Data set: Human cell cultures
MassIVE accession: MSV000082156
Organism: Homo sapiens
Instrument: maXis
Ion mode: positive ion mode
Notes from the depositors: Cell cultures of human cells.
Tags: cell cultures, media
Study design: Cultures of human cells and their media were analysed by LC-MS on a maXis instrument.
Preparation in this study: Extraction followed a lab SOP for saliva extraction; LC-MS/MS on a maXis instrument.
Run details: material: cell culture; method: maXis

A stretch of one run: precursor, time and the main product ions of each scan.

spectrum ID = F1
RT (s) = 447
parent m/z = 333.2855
No. | Product m/z | I(rel) %
----- | ----- | -----
1 | 83.0931 | 30
2 | 97.0442 | 39
3 | 121.1016 | 33
4 | 135.1165 | 62
5 | 147.1234 | 35
6 | 177.1604 | 65
7 | 192.1847 | 29
8 | 205.2007 | 57
9 | 219.2055 | 55
10 | 225.1945 | 30
11 | 235.1629 | 36
12 | 249.1864 | 100
13 | 263.1971 | 33
14 | 331.3010 | 30
END

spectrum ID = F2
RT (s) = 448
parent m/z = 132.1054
No. | Product m/z | I(rel) %
----- | ----- | -----
1 | 86.1003 | 17
2 | 87.1060 | 13
3 | 112.0208 | 14
4 | 115.9677 | 12
5 | 132.1028 | 100
END

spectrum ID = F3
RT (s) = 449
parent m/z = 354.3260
No. | Product m/z | I(rel) %
----- | ----- | -----
1 | 110.0707 | 32
2 | 117.0737 | 71
3 | 166.0583 | 31
4 | 177.0944 | 36
5 | 184.0755 | 58
6 | 215.8797 | 23
7 | 222.0356 | 30
8 | 230.8991 | 26
9 | 261.8103 | 24
10 | 264.2692 | 29
11 | 271.2506 | 25
12 | 331.3075 | 100
13 | 332.3098 | 71
14 | 336.1865 | 23
END

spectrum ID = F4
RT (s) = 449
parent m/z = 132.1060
No. | Product m/z | I(rel) %
----- | ----- | -----
1 | 86.0945 | 15
2 | 114.9505 | 4
3 | 115.9643 | 12
4 | 132.1033 | 100
END

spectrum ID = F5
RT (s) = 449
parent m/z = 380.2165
No. | Product m/z | I(rel) %
----- | ----- | -----
1 | 167.0449 | 14
2 | 171.0072 | 15
3 | 174.9888 | 15
4 | 183.0427 | 19
5 | 185.0133 | 19
6 | 189.0080 | 36
7 | 199.0275 | 29
8 | 201.0168 | 21
9 | 241.0711 | 13
10 | 339.1805 | 100
11 | 341.1795 | 70
12 | 357.1917 | 96
13 | 358.1943 | 22
14 | 359.1912 | 24
END

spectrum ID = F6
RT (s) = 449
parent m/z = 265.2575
No. | Product m/z | I(rel) %
----- | ----- | -----
1 | 98.0737 | 89
2 | 107.0862 | 81
3 | 112.1207 | 65
4 | 125.1290 | 72
5 | 163.1461 | 44
6 | 223.8723 | 62
7 | 247.2444 | 73
8 | 248.2457 | 100
END

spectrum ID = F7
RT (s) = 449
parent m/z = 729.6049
No. | Product m/z | I(rel) %
----- | ----- | -----
1 | 133.0824 | 3
2 | 161.1258 | 3
3 | 184.0758 | 100
4 | 185.0714 | 10
5 | 260.2363 | 3
6 | 264.2639 | 2
7 | 273.0984 | 4
8 | 342.1945 | 2
9 | 391.1213 | 3
10 | 504.6018 | 2
11 | 580.4252 | 2
12 | 725.3596 | 3
13 | 727.5549 | 3
END

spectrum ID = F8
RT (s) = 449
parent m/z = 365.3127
No. | Product m/z | I(rel) %
----- | ----- | -----
1 | 111.0419 | 62
2 | 160.0443 | 54
3 | 253.1627 | 99
4 | 262.2505 | 100
5 | 264.2617 | 36
6 | 309.0706 | 40
7 | 327.2002 | 78
8 | 341.0148 | 18
9 | 363.2756 | 94
END

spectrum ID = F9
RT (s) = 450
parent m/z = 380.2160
No. | Product m/z | I(rel) %
----- | ----- | -----
1 | 174.9921 | 12
2 | 185.0111 | 66
3 | 189.0024 | 20
4 | 191.0015 | 10
5 | 203.0215 | 21
6 | 205.0168 | 11
7 | 241.0736 | 14
8 | 337.1691 | 11
9 | 339.1837 | 75
10 | 340.1842 | 18
11 | 341.1740 | 27
12 | 357.1932 | 100
13 | 358.1998 | 10
14 | 359.1910 | 10
END

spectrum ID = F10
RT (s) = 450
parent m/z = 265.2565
No. | Product m/z | I(rel) %
----- | ----- | -----
1 | 111.1192 | 62
2 | 147.1135 | 62
3 | 156.1502 | 51
4 | 193.9851 | 28
5 | 195.1361 | 15
6 | 227.8583 | 57
7 | 244.0538 | 73
8 | 247.2428 | 100
9 | 259.1330 | 50
10 | 263.2542 | 59
END

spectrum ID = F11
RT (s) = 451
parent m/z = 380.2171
No. | Product m/z | I(rel) %
----- | ----- | -----
1 | 155.0174 | 19
2 | 163.0052 | 18
3 | 173.0029 | 23
4 | 185.0175 | 100
5 | 189.0051 | 29
6 | 229.0399 | 18
7 | 232.2000 | 17
8 | 254.1633 | 21
9 | 295.1810 | 20
10 | 337.1657 | 27
11 | 339.1878 | 56
12 | 353.8289 | 18
13 | 357.2024 | 95
14 | 358.1948 | 34
END

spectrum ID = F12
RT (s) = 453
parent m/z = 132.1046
No. | Product m/z | I(rel) %
----- | ----- | -----
1 | 87.1036 | 43
2 | 100.5131 | 19
3 | 132.1061 | 100
END

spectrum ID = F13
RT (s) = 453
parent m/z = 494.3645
No. | Product m/z | I(rel) %
----- | ----- | -----
1 | 95.0881 | 25
2 | 133.9764 | 24
3 | 184.0760 | 24
4 | 197.0798 | 17
5 | 230.1959 | 15
6 | 241.0967 | 22
7 | 274.9882 | 20
8 | 322.3338 | 18
9 | 323.3478 | 16
10 | 340.3493 | 27
11 | 424.7365 | 17
12 | 447.7137 | 23
13 | 476.3449 | 16
14 | 494.3618 | 100
END

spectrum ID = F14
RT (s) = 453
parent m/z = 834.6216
No. | Product m/z | I(rel) %
----- | ----- | -----
1 | 86.0988 | 7
2 | 184.0755 | 100
3 | 185.0768 | 8
4 | 196.9482 | 6
5 | 284.0737 | 6
6 | 344.9566 | 5
7 | 446.7182 | 6
8 | 583.9738 | 5
9 | 644.6594 | 5
10 | 720.7635 | 10
11 | 738.3060 | 6
12 | 776.5060 | 5
13 | 831.5573 | 9
14 | 832.5852 | 30
END

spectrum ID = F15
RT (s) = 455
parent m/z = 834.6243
No. | Product m/z | I(rel) %
----- | ----- | -----
1 | 184.0740 | 100
2 | 239.0922 | 3
3 | 290.3390 | 5
4 | 292.0814 | 4
5 | 431.1774 | 4
6 | 443.2495 | 4
7 | 579.5265 | 5
8 | 750.9751 | 3
9 | 797.5751 | 4
10 | 830.5435 | 5
11 | 831.5409 | 4
12 | 832.5875 | 12
13 | 832.6309 | 16
14 | 834.6125 | 34
END

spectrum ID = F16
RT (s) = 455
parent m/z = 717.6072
No. | Product m/z | I(rel) %
----- | ----- | -----
1 | 108.0431 | 8
2 | 184.0733 | 100
3 | 369.3417 | 8
4 | 374.8886 | 6
5 | 376.0628 | 6
6 | 401.0309 | 6
7 | 409.2191 | 8
8 | 496.1545 | 6
9 | 574.5739 | 6
10 | 576.5715 | 9
11 | 577.5067 | 10
12 | 578.5340 | 11
13 | 679.0284 | 7
14 | 715.5905 | 6
END

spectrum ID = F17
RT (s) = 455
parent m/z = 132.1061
No. | Product m/z | I(rel) %
----- | ----- | -----
1 | 86.0958 | 95
2 | 99.5101 | 100
END

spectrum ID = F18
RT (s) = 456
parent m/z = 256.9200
No. | Product m/z | I(rel) %
----- | ----- | -----
1 | 115.9678 | 100
2 | 163.1526 | 24
3 | 171.9892 | 38
4 | 202.8613 | 19
5 | 215.8923 | 73
6 | 226.8816 | 32
7 | 233.8938 | 26
8 | 235.8929 | 53
9 | 238.1742 | 32
10 | 243.0712 | 35
11 | 251.9029 | 38
12 | 252.9084 | 23
13 | 252.9287 | 25
14 | 253.9062 | 38
END

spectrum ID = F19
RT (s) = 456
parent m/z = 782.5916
No. | Product m/z | I(rel) %
----- | ----- | -----
1 | 125.0007 | 4
2 | 154.0897 | 4
3 | 184.0733 | 100
4 | 194.1145 | 3
5 | 204.1859 | 4
6 | 363.1790 | 3
7 | 405.1133 | 3
8 | 417.3294 | 4
9 | 539.3126 | 3
10 | 587.4318 | 4
11 | 629.3048 | 4
12 | 762.9004 | 4
13 | 779.5847 | 6
14 | 780.5540 | 8
END

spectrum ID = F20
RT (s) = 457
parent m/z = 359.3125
No. | Product m/z | I(rel) %
----- | ----- | -----
1 | 97.1077 | 61
2 | 107.0831 | 50
3 | 129.0746 | 65
4 | 181.1223 | 48
5 | 190.1623 | 44
6 | 205.1241 | 50
7 | 209.1501 | 44
8 | 226.9937 | 63
9 | 267.2036 | 62
10 | 267.2655 | 100
11 | 268.2631 | 63
12 | 271.1992 | 40
13 | 341.3084 | 47
14 | 357.2468 | 47
END

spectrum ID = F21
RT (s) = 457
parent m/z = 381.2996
No. | Product m/z | I(rel) %
----- | ----- | -----
1 | 155.9570 | 100
2 | 256.2726 | 26
3 | 278.0745 | 56
4 | 340.1698 | 26
5 | 341.1612 | 98
6 | 359.1847 | 67
END

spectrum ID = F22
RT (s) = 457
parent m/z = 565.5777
No. | Product m/z | I(rel) %
----- | ----- | -----
1 | 181.1266 | 15
2 | 195.1005 | 13
3 | 246.9413 | 17
4 | 281.2927 | 42
5 | 282.2744 | 51
6 | 283.2805 | 19
7 | 284.0664 | 19
8 | 299.3003 | 14
9 | 301.0898 | 12
10 | 309.3232 | 25
11 | 310.3093 | 100
12 | 311.3133 | 36
13 | 327.3318 | 16
14 | 563.4161 | 16
END

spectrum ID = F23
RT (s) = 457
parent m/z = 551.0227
No. | Product m/z | I(rel) %
----- | ----- | -----
1 | 209.9920 | 78
2 | 247.1988 | 84
3 | 284.8226 | 62
4 | 352.9609 | 74
5 | 373.3611 | 75
6 | 377.2989 | 100
7 | 381.2852 | 87
8 | 384.2023 | 77
9 | 396.4093 | 95
10 | 473.1742 | 69
11 | 495.3697 | 84
12 | 527.9898 | 81
13 | 539.5147 | 69
14 | 542.9835 | 81
END

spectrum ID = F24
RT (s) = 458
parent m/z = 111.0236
No. | Product m/z | I(rel) %
----- | ----- | -----
1 | 87.0067 | 61
2 | 88.0018 | 11
3 | 89.0051 | 100
4 | 98.9619 | 65
5 | 99.8554 | 17
6 | 100.0153 | 83
7 | 101.0367 | 19
END

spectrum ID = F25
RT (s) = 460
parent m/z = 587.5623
No. | Product m/z | I(rel) %
----- | ----- | -----
1 | 152.0111 | 55
2 | 171.1091 | 56
3 | 183.0023 | 76
4 | 258.0414 | 79
5 | 260.2457 | 48
6 | 296.1252 | 91
7 | 335.1583 | 60
8 | 381.1821 | 64
9 | 439.7125 | 100
10 | 446.7734 | 54
11 | 459.0393 | 35
12 | 497.7310 | 26
13 | 545.6934 | 64
14 | 585.5345 | 67
END

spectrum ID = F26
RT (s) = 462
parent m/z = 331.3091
No. | Product m/z | I(rel) %
----- | ----- | -----
1 | 162.9090 | 19
2 | 262.8408 | 13
3 | 269.8691 | 13
4 | 313.2814 | 32
5 | 329.1575 | 21
6 | 331.3070 | 100
END

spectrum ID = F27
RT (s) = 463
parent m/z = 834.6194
No. | Product m/z | I(rel) %
----- | ----- | -----
1 | 184.0748 | 100
2 | 185.0767 | 15
3 | 232.0701 | 4
4 | 265.8275 | 6
5 | 334.1788 | 4
6 | 363.9049 | 5
7 | 496.8633 | 5
8 | 503.8696 | 5
9 | 573.0474 | 5
10 | 649.5302 | 6
11 | 804.5593 | 6
12 | 831.2101 | 6
13 | 832.4517 | 5
14 | 832.5765 | 10
END

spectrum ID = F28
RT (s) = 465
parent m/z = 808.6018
No. | Product m/z | I(rel) %
----- | ----- | -----
1 | 111.0510 | 3
2 | 146.9840 | 3
3 | 184.0322 | 3
4 | 184.0748 | 100
5 | 185.0746 | 5
6 | 205.0520 | 2
7 | 274.9981 | 4
8 | 387.9905 | 3
9 | 443.1906 | 2
10 | 513.7961 | 3
11 | 624.4998 | 3
12 | 676.5372 | 3
13 | 726.9658 | 3
14 | 806.5488 | 9
END

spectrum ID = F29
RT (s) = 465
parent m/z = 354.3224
No. | Product m/z | I(rel) %
----- | ----- | -----
1 | 93.0415 | 27
2 | 107.0503 | 27
3 | 117.0746 | 21
4 | 129.0703 | 22
5 | 184.0741 | 54
6 | 186.0797 | 22
7 | 194.9868 | 25
8 | 264.2725 | 23
9 | 265.2741 | 22
10 | 303.2544 | 25
11 | 324.1665 | 33
12 | 331.2990 | 100
13 | 332.3047 | 39
14 | 354.3195 | 83
END

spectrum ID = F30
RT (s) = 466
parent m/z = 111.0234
No. | Product m/z | I(rel) %
----- | ----- | -----
1 | 97.0131 | 93
2 | 100.0174 | 65
3 | 102.0900 | 25
4 | 103.1030 | 23
5 | 109.0190 | 100
END

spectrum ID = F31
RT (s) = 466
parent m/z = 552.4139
No. | Product m/z | I(rel) %
----- | ----- | -----
1 | 104.1042 | 15
2 | 167.0986 | 14
3 | 184.0079 | 14
4 | 184.0738 | 100
5 | 212.0650 | 11
6 | 229.9346 | 10
7 | 328.1851 | 12
8 | 341.8329 | 14
9 | 348.8613 | 11
10 | 370.3476 | 14
11 | 401.3806 | 15
12 | 535.3796 | 14
13 | 536.9877 | 16
14 | 539.4779 | 20
END

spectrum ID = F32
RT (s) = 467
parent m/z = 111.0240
No. | Product m/z | I(rel) %
----- | ----- | -----
1 | 88.0056 | 62
2 | 90.0784 | 17
3 | 91.0020 | 36
4 | 97.0083 | 45
5 | 97.9569 | 50
6 | 98.0120 | 40
7 | 100.0140 | 100
8 | 109.0001 | 6
9 | 109.0235 | 94
END

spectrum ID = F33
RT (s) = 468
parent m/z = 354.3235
No. | Product m/z | I(rel) %
----- | ----- | -----
1 | 97.1029 | 38
2 | 122.0684 | 36
3 | 160.0449 | 33
4 | 174.0617 | 27
5 | 181.1227 | 34
6 | 184.0764 | 80
7 | 262.1068 | 39
8 | 264.2656 | 100
9 | 265.2747 | 43
10 | 313.3049 | 49
11 | 331.2978 | 71
12 | 332.3082 | 86
13 | 334.0303 | 27
14 | 338.3422 | 29
END

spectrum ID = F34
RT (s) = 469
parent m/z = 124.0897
No. | Product m/z | I(rel) %
----- | ----- | -----
1 | 123.0561 | 6
2 | 123.0890 | 15
3 | 123.9061 | 4
4 | 124.0878 | 100
END

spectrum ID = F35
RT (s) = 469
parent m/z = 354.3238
No. | Product m/z | I(rel) %
----- | ----- | -----
1 | 95.0180 | 19
2 | 113.0843 | 23
3 | 114.0339 | 20
4 | 124.9967 | 23
5 | 135.0833 | 22
6 | 166.0567 | 19
7 | 184.0701 | 26
8 | 215.1018 | 21
9 | 264.2725 | 22
10 | 311.7447 | 18
11 | 331.3068 | 100
12 | 332.3049 | 38
13 | 333.3160 | 17
14 | 354.3201 | 43
END

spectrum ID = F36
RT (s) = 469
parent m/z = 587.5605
No. | Product m/z | I(rel) %
----- | ----- | -----
1 | 158.9884 | 95
2 | 239.0145 | 100
3 | 256.8126 | 96
4 | 277.8562 | 100
5 | 283.1443 | 46
6 | 313.2709 | 84
7 | 397.0435 | 53
8 | 450.7167 | 31
9 | 457.1684 | 67
10 | 521.3958 | 31
11 | 521.5062 | 65
12 | 530.1628 | 83
13 | 573.4485 | 91
END

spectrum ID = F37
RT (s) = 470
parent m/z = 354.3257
No. | Product m/z | I(rel) %
----- | ----- | -----
1 | 95.0107 | 13
2 | 119.0745 | 25
3 | 131.0858 | 18
4 | 159.1307 | 17
5 | 160.0434 | 13
6 | 184.0732 | 32
7 | 192.8612 | 13
8 | 231.0635 | 12
9 | 256.2622 | 12
10 | 264.2651 | 24
11 | 313.2865 | 34
12 | 331.2986 | 100
13 | 340.3603 | 15
14 | 343.7981 | 17
END

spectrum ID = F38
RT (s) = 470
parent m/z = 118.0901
No. | Product m/z | I(rel) %
----- | ----- | -----
1 | 76.9310 | 13
2 | 118.0873 | 100
END

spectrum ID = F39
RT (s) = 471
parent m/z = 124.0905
No. | Product m/z | I(rel) %
----- | ----- | -----
1 | 83.0648 | 11
2 | 84.0497 | 10
3 | 124.0893 | 100
END

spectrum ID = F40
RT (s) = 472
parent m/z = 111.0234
No. | Product m/z | I(rel) %
----- | ----- | -----
1 | 88.0068 | 57
2 | 97.0099 | 100
3 | 98.0087 | 63
4 | 100.0169 | 93
5 | 106.0200 | 64
6 | 109.0263 | 53
END

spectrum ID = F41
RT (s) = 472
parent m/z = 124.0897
No. | Product m/z | I(rel) %
----- | ----- | -----
1 | 96.0815 | 7
2 | 107.0602 | 8
3 | 124.0880 | 100
END

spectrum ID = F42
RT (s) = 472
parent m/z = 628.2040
No. | Product m/z | I(rel) %
----- | ----- | -----
1 | 223.0644 | 44
2 | 224.0685 | 17
3 | 225.0658 | 16
4 | 267.0010 | 31
5 | 285.0081 | 25
6 | 299.0619 | 40
7 | 355.0620 | 69
8 | 356.0738 | 27
9 | 371.0986 | 100
10 | 372.1084 | 40
11 | 373.0967 | 30
12 | 429.0846 | 23
13 | 445.1172 | 28
14 | 446.1241 | 19
END

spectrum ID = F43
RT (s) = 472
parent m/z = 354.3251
No. | Product m/z | I(rel) %
----- | ----- | -----
1 | 77.0041 | 26
2 | 86.0947 | 28
3 | 96.0172 | 18
4 | 99.0641 | 24
5 | 159.1190 | 19
6 | 184.0715 | 64
7 | 185.0798 | 28
8 | 245.0946 | 20
9 | 264.2694 | 72
10 | 293.2173 | 17
11 | 311.1238 | 22
12 | 321.1205 | 18
13 | 331.3001 | 100
14 | 333.3043 | 61
END

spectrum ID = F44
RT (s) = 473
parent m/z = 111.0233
No. | Product m/z | I(rel) %
----- | ----- | -----
1 | 97.0094 | 100
2 | 98.0068 | 41
3 | 99.8869 | 5
4 | 100.0139 | 84
5 | 101.0135 | 50
6 | 106.0156 | 60
7 | 109.0174 | 55
END

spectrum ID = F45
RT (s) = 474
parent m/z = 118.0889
No. | Product m/z | I(rel) %
----- | ----- | -----
1 | 100.9575 | 17
2 | 118.0865 | 100
END

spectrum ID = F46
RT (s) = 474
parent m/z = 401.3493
No. | Product m/z | I(rel) %
----- | ----- | -----
1 | 167.0434 | 61
2 | 184.0798 | 81
3 | 185.0746 | 48
4 | 230.0535 | 82
5 | 252.1203 | 58
6 | 279.0356 | 43
7 | 298.2664 | 61
8 | 330.8141 | 71
9 | 353.8357 | 54
10 | 355.3282 | 46
11 | 365.3173 | 45
12 | 377.9992 | 100
13 | 383.3384 | 69
14 | 392.2620 | 56
END

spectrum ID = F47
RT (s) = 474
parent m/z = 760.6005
No. | Product m/z | I(rel) %
----- | ----- | -----
1 | 184.0742 | 100
2 | 185.0728 | 13
3 | 188.0832 | 5
4 | 199.1340 | 4
5 | 211.0953 | 4
6 | 239.0872 | 4
7 | 241.1132 | 4
8 | 355.0717 | 3
9 | 369.1749 | 3
10 | 470.7547 | 4
11 | 494.1917 | 4
12 | 578.5436 | 5
13 | 722.0350 | 4
14 | 758.5653 | 29
END

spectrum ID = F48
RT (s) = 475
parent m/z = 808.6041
No. | Product m/z | I(rel) %
----- | ----- | -----
1 | 139.0580 | 3
2 | 166.0586 | 3
3 | 184.0742 | 100
4 | 185.0781 | 7
5 | 195.0588 | 3
6 | 275.9205 | 3
7 | 279.1852 | 4
8 | 284.0065 | 3
9 | 497.3422 | 3
10 | 530.4197 | 3
11 | 592.2437 | 3
12 | 805.5654 | 3
13 | 806.5656 | 23
14 | 807.0517 | 3
END

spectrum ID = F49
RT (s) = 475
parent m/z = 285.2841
No. | Product m/z | I(rel) %
----- | ----- | -----
1 | 111.0862 | 59
2 | 117.0924 | 58
3 | 129.0973 | 57
4 | 130.9785 | 67
5 | 135.1170 | 64
6 | 177.1661 | 76
7 | 192.8741 | 70
8 | 229.2210 | 74
9 | 233.8964 | 100
10 | 235.9107 | 76
11 | 238.8886 | 60
12 | 245.8818 | 69
13 | 263.2419 | 64
14 | 279.9028 | 98
END

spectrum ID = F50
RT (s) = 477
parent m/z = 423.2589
No. | Product m/z | I(rel) %
----- | ----- | -----
1 | 173.0181 | 37
2 | 177.0045 | 33
3 | 199.0174 | 33
4 | 357.2122 | 27
5 | 359.2046 | 48
6 | 361.2036 | 27
7 | 377.2156 | 79
8 | 378.2206 | 31
9 | 379.2197 | 32
10 | 382.2280 | 45
11 | 395.2348 | 100
12 | 396.2349 | 63
13 | 400.2378 | 52
14 | 401.2431 | 33
END

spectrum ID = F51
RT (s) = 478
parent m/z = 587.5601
No. | Product m/z | I(rel) %
----- | ----- | -----
1 | 95.0843 | 7
2 | 169.9742 | 6
3 | 172.0087 | 6
4 | 179.0578 | 11
5 | 215.0214 | 7
6 | 219.0991 | 8
7 | 274.1136 | 6
8 | 310.9285 | 10
9 | 315.1946 | 6
10 | 363.1772 | 6
11 | 384.1838 | 6
12 | 566.4658 | 6
13 | 585.3209 | 11
14 | 587.5516 | 100
END

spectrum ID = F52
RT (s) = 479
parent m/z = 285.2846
No. | Product m/z | I(rel) %
----- | ----- | -----
1 | 107.0932 | 30
2 | 148.1013 | 33
3 | 190.9994 | 24
4 | 215.8888 | 51
5 | 217.8786 | 23
6 | 232.8566 | 21
7 | 233.8968 | 57
8 | 238.8866 | 30
9 | 243.0981 | 19
10 | 243.8893 | 72
11 | 253.9028 | 27
12 | 261.8948 | 100
13 | 271.0074 | 21
14 | 279.9064 | 67
END

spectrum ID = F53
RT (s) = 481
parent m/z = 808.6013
No. | Product m/z | I(rel) %
----- | ----- | -----
1 | 125.0047 | 4
2 | 184.0747 | 100
3 | 185.0773 | 20
4 | 200.9826 | 2
5 | 240.1078 | 3
6 | 372.2641 | 4
7 | 464.3645 | 3
8 | 526.3425 | 3
9 | 611.8508 | 3
10 | 640.6529 | 3
11 | 804.5334 | 3
12 | 805.5743 | 3
13 | 806.4597 | 4
14 | 806.5631 | 25
END

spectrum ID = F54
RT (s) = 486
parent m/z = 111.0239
No. | Product m/z | I(rel) %
----- | ----- | -----
1 | 88.0076 | 58
2 | 97.0088 | 100
3 | 98.0093 | 80
4 | 109.0220 | 53
END

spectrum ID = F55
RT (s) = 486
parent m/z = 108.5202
No. | Product m/z | I(rel) %
----- | ----- | -----
1 | 86.5066 | 34
2 | 99.5143 | 59
3 | 100.5115 | 100
END

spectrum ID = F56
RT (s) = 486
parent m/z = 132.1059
No. | Product m/z | I(rel) %
----- | ----- | -----
1 | 86.0986 | 17
2 | 88.0081 | 26
3 | 100.0127 | 28
4 | 111.0177 | 19
5 | 115.9650 | 13
6 | 116.9666 | 26
7 | 132.1041 | 100
END

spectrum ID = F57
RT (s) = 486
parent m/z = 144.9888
No. | Product m/z | I(rel) %
----- | ----- | -----
1 | 85.0440 | 26
2 | 121.9710 | 100
END

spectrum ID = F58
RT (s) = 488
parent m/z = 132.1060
No. | Product m/z | I(rel) %
----- | ----- | -----
1 | 86.0968 | 48
2 | 91.5014 | 3
3 | 132.1028 | 100
END

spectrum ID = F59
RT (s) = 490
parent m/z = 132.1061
No. | Product m/z | I(rel) %
----- | ----- | -----
1 | 86.0972 | 100
2 | 97.0123 | 29
3 | 97.9468 | 16
4 | 98.0114 | 35
5 | 109.0208 | 73
6 | 111.0172 | 26
7 | 112.0183 | 22
8 | 115.9697 | 26
END

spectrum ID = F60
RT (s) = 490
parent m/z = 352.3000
No. | Product m/z | I(rel) %
----- | ----- | -----
1 | 85.1049 | 8
2 | 95.0868 | 15
3 | 109.0988 | 14
4 | 125.0022 | 11
5 | 125.0642 | 8
6 | 184.0750 | 100
7 | 185.0878 | 17
8 | 256.2613 | 11
9 | 263.1074 | 10
10 | 264.2723 | 28
11 | 265.2664 | 10
12 | 309.1233 | 11
13 | 322.7731 | 10
14 | 335.2085 | 11
END

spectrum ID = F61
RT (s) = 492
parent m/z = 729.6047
No. | Product m/z | I(rel) %
----- | ----- | -----
1 | 125.0000 | 5
2 | 166.0558 | 6
3 | 184.0718 | 100
4 | 185.0784 | 13
5 | 188.9087 | 5
6 | 221.1103 | 5
7 | 343.2196 | 5
8 | 359.2275 | 5
9 | 623.2238 | 5
10 | 667.4799 | 8
11 | 725.5596 | 7
12 | 726.5616 | 18
13 | 727.5621 | 22
14 | 727.9690 | 7
END

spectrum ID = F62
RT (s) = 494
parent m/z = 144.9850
No. | Product m/z | I(rel) %
----- | ----- | -----
1 | 91.0550 | 13
2 | 104.0523 | 26
3 | 121.9663 | 100
4 | 129.0359 | 30
5 | 131.9590 | 17
6 | 144.9816 | 60
END

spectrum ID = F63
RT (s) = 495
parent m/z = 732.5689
No. | Product m/z | I(rel) %
----- | ----- | -----
1 | 184.0729 | 100
2 | 185.0789 | 9
3 | 228.9025 | 5
4 | 246.9287 | 5
5 | 264.2807 | 5
6 | 273.9184 | 6
7 | 283.1137 | 5
8 | 417.3854 | 5
9 | 488.1014 | 5
10 | 517.4120 | 6
11 | 591.5287 | 5
12 | 729.5977 | 14
13 | 730.5847 | 11
14 | 732.5645 | 45
END

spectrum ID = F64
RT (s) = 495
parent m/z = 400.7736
No. | Product m/z | I(rel) %
----- | ----- | -----
1 | 118.0509 | 30
2 | 160.0075 | 27
3 | 169.0564 | 38
4 | 184.0821 | 100
5 | 224.0609 | 30
6 | 226.0018 | 36
7 | 249.1016 | 28
8 | 253.1123 | 37
9 | 303.1106 | 35
10 | 332.1511 | 33
11 | 378.7486 | 30
12 | 380.2449 | 54
13 | 389.7555 | 32
14 | 399.2636 | 48
END

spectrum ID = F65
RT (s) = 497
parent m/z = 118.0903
No. | Product m/z | I(rel) %
----- | ----- | -----
1 | 117.0520 | 6
2 | 118.0870 | 100
3 | 118.1232 | 18
END

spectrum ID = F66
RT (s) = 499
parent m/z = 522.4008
No. | Product m/z | I(rel) %
----- | ----- | -----
1 | 151.0113 | 81
2 | 165.0767 | 37
3 | 184.0686 | 48
4 | 209.0643 | 38
5 | 296.0763 | 50
6 | 308.1170 | 40
7 | 312.9070 | 50
8 | 350.3845 | 100
9 | 351.3952 | 55
10 | 368.3823 | 55
11 | 422.1296 | 35
12 | 467.6808 | 34
13 | 481.1510 | 36
14 | 495.0106 | 41
END

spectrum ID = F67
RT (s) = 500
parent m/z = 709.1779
No. | Product m/z | I(rel) %
----- | ----- | -----
1 | 151.0493 | 8
2 | 184.0746 | 100
3 | 185.0764 | 16
4 | 186.0784 | 30
5 | 343.2196 | 10
6 | 355.0705 | 11
7 | 369.3540 | 9
8 | 401.3300 | 11
9 | 651.5391 | 9
10 | 705.5708 | 30
11 | 706.5160 | 10
12 | 706.5823 | 31
13 | 707.1710 | 28
14 | 707.5306 | 10
END

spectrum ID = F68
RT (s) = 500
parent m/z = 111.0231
No. | Product m/z | I(rel) %
----- | ----- | -----
1 | 89.0067 | 100
2 | 99.9539 | 41
3 | 100.0168 | 83
4 | 106.0185 | 92
5 | 107.0156 | 91
END

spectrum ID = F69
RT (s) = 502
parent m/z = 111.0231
No. | Product m/z | I(rel) %
----- | ----- | -----
1 | 78.9964 | 85
2 | 106.0175 | 65
3 | 111.0199 | 100
END

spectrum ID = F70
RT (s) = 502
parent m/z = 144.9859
No. | Product m/z | I(rel) %
----- | ----- | -----
1 | 103.9577 | 35
2 | 104.0446 | 36
3 | 121.9661 | 100
4 | 131.9609 | 24
5 | 132.9585 | 5
6 | 144.9857 | 76
END

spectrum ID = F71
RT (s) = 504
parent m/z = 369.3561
No. | Product m/z | I(rel) %
----- | ----- | -----
1 | 121.1008 | 35
2 | 135.1143 | 100
3 | 159.1151 | 37
4 | 161.1366 | 60
5 | 175.1480 | 31
6 | 179.0734 | 33
7 | 201.1595 | 83
8 | 217.1929 | 37
9 | 227.1862 | 37
10 | 259.2438 | 31
11 | 287.2882 | 28
12 | 310.1235 | 16
13 | 367.1830 | 35
14 | 367.3504 | 27
END

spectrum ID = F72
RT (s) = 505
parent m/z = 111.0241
No. | Product m/z | I(rel) %
----- | ----- | -----
1 | 97.0101 | 34
2 | 100.0090 | 100
3 | 100.9607 | 39
4 | 109.0197 | 93
END

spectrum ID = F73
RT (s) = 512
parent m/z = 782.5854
No. | Product m/z | I(rel) %
----- | ----- | -----
1 | 86.0985 | 4
2 | 124.9989 | 3
3 | 146.9827 | 3
4 | 157.0982 | 3
5 | 184.0750 | 100
6 | 185.0819 | 15
7 | 353.0932 | 4
8 | 365.1372 | 4
9 | 369.2807 | 3
10 | 595.2211 | 3
11 | 601.4748 | 3
12 | 666.4992 | 3
13 | 780.5431 | 9
14 | 780.6260 | 5
END

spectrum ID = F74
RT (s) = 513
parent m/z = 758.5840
No. | Product m/z | I(rel) %
----- | ----- | -----
1 | 111.1228 | 12
2 | 184.0774 | 100
3 | 185.0797 | 13
4 | 194.0197 | 11
5 | 203.1853 | 9
6 | 210.1644 | 8
7 | 317.2092 | 8
8 | 369.3520 | 11
9 | 419.2701 | 9
10 | 499.2701 | 9
11 | 559.5479 | 11
12 | 715.5816 | 8
13 | 756.5524 | 13
14 | 758.5861 | 89
END

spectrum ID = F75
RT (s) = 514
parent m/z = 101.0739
No. | Product m/z | I(rel) %
----- | ----- | -----
1 | 100.0506 | 18
2 | 101.0721 | 100
END

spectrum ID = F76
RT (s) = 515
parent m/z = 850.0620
No. | Product m/z | I(rel) %
----- | ----- | -----
1 | 184.0730 | 100
2 | 185.0601 | 25
3 | 283.2764 | 25
4 | 285.8274 | 31
5 | 307.1526 | 25
6 | 347.9512 | 21
7 | 560.5349 | 45
8 | 563.6204 | 22
9 | 591.5109 | 22
10 | 666.4966 | 28
11 | 807.8993 | 20
12 | 807.9841 | 38
13 | 811.4644 | 21
14 | 830.5274 | 22
END

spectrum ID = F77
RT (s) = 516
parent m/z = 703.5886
No. | Product m/z | I(rel) %
----- | ----- | -----
1 | 184.0749 | 100
2 | 185.0771 | 9
3 | 369.3538 | 2
END

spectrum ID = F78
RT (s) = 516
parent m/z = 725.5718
No. | Product m/z | I(rel) %
----- | ----- | -----
1 | 86.0972 | 19
2 | 183.1161 | 26
3 | 184.0728 | 29
4 | 203.1783 | 26
5 | 299.2964 | 18
6 | 359.2188 | 46
7 | 361.2765 | 38
8 | 369.3627 | 28
9 | 370.3503 | 18
10 | 542.4826 | 100
11 | 543.5023 | 37
12 | 666.4866 | 50
13 | 722.5606 | 24
14 | 723.5727 | 31
END

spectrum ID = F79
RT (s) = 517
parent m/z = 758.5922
No. | Product m/z | I(rel) %
----- | ----- | -----
1 | 145.1012 | 3
2 | 184.0752 | 100
3 | 185.0706 | 4
4 | 186.0789 | 4
5 | 218.7667 | 3
6 | 241.0708 | 3
7 | 245.2327 | 3
8 | 255.0765 | 3
9 | 349.2249 | 3
10 | 369.3451 | 3
11 | 560.5187 | 3
12 | 642.4716 | 5
13 | 671.5072 | 4
14 | 756.5629 | 4
END

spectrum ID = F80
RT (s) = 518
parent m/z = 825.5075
No. | Product m/z | I(rel) %
----- | ----- | -----
1 | 139.0784 | 11
2 | 146.9874 | 11
3 | 161.1324 | 11
4 | 184.0724 | 66
5 | 185.0740 | 12
6 | 190.9036 | 16
7 | 206.0590 | 11
8 | 303.9778 | 12
9 | 305.9797 | 100
10 | 439.2993 | 12
11 | 522.6328 | 14
12 | 533.4127 | 13
13 | 559.5249 | 13
14 | 650.5054 | 12
END

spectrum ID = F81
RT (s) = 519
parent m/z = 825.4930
No. | Product m/z | I(rel) %
----- | ----- | -----
1 | 102.0941 | 21
2 | 184.0750 | 70
3 | 206.0533 | 17
4 | 231.0494 | 16
5 | 288.9975 | 17
6 | 305.9886 | 92
7 | 306.9747 | 27
8 | 332.1413 | 18
9 | 391.1999 | 19
10 | 511.2453 | 16
11 | 602.5816 | 16
12 | 645.4769 | 17
13 | 772.5294 | 17
14 | 825.4876 | 100
END

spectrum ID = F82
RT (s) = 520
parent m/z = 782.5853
No. | Product m/z | I(rel) %
----- | ----- | -----
1 | 176.1518 | 6
2 | 184.0746 | 100
3 | 185.0755 | 11
4 | 357.0725 | 16
5 | 367.3329 | 6
6 | 373.0855 | 6
7 | 445.1241 | 10
8 | 448.1203 | 6
9 | 522.1522 | 7
10 | 700.4319 | 6
11 | 721.4791 | 6
12 | 780.5473 | 9
13 | 780.5866 | 7
14 | 780.9877 | 6
END

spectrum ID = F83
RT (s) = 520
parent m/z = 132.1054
No. | Product m/z | I(rel) %
----- | ----- | -----
1 | 86.0992 | 35
2 | 115.9650 | 13
3 | 132.1027 | 100
END

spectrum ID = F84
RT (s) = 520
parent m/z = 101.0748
No. | Product m/z | I(rel) %
----- | ----- | -----
1 | 100.1138 | 16
2 | 101.0722 | 100
END

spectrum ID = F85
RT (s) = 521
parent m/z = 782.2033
No. | Product m/z | I(rel) %
----- | ----- | -----
1 | 184.0733 | 100
2 | 185.0761 | 11
3 | 223.0677 | 4
4 | 227.0490 | 6
5 | 243.0272 | 4
6 | 287.0094 | 6
7 | 337.0970 | 6
8 | 342.0302 | 5
9 | 357.0750 | 7
10 | 387.2976 | 5
11 | 446.1143 | 5
12 | 505.1148 | 4
13 | 723.5010 | 6
14 | 780.5493 | 7
END

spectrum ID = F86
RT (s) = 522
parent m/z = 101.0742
No. | Product m/z | I(rel) %
----- | ----- | -----
1 | 101.0750 | 100
END

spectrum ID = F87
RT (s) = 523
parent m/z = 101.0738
No. | Product m/z | I(rel) %
----- | ----- | -----
1 | 100.0758 | 27
2 | 101.0713 | 100
3 | 101.4964 | 11
END

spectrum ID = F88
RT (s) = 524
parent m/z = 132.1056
No. | Product m/z | I(rel) %
----- | ----- | -----
1 | 85.8896 | 6
2 | 86.0966 | 48
3 | 99.9563 | 6
4 | 111.0228 | 7
5 | 115.9634 | 5
6 | 132.1021 | 100
END

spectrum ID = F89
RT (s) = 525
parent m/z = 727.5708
No. | Product m/z | I(rel) %
----- | ----- | -----
1 | 184.0759 | 39
2 | 249.0267 | 16
3 | 279.2083 | 16
4 | 315.2347 | 16
5 | 334.3132 | 16
6 | 359.2220 | 44
7 | 360.2232 | 15
8 | 364.2669 | 22
9 | 542.4899 | 60
10 | 543.4824 | 20
11 | 666.4733 | 21
12 | 667.4857 | 33
13 | 724.5305 | 30
14 | 725.5603 | 100
END

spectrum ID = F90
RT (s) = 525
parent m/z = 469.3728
No. | Product m/z | I(rel) %
----- | ----- | -----
1 | 223.1000 | 100
2 | 295.9034 | 99
3 | 400.2507 | 26
4 | 467.4561 | 84
END

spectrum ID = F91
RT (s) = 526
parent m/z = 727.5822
No. | Product m/z | I(rel) %
----- | ----- | -----
1 | 146.9841 | 25
2 | 161.1384 | 22
3 | 182.0907 | 15
4 | 184.0759 | 44
5 | 190.0977 | 14
6 | 190.9041 | 17
7 | 220.1434 | 15
8 | 246.2348 | 14
9 | 272.1225 | 14
10 | 359.2183 | 42
11 | 542.5056 | 29
12 | 570.6821 | 15
13 | 666.4892 | 51
14 | 725.5496 | 100
END
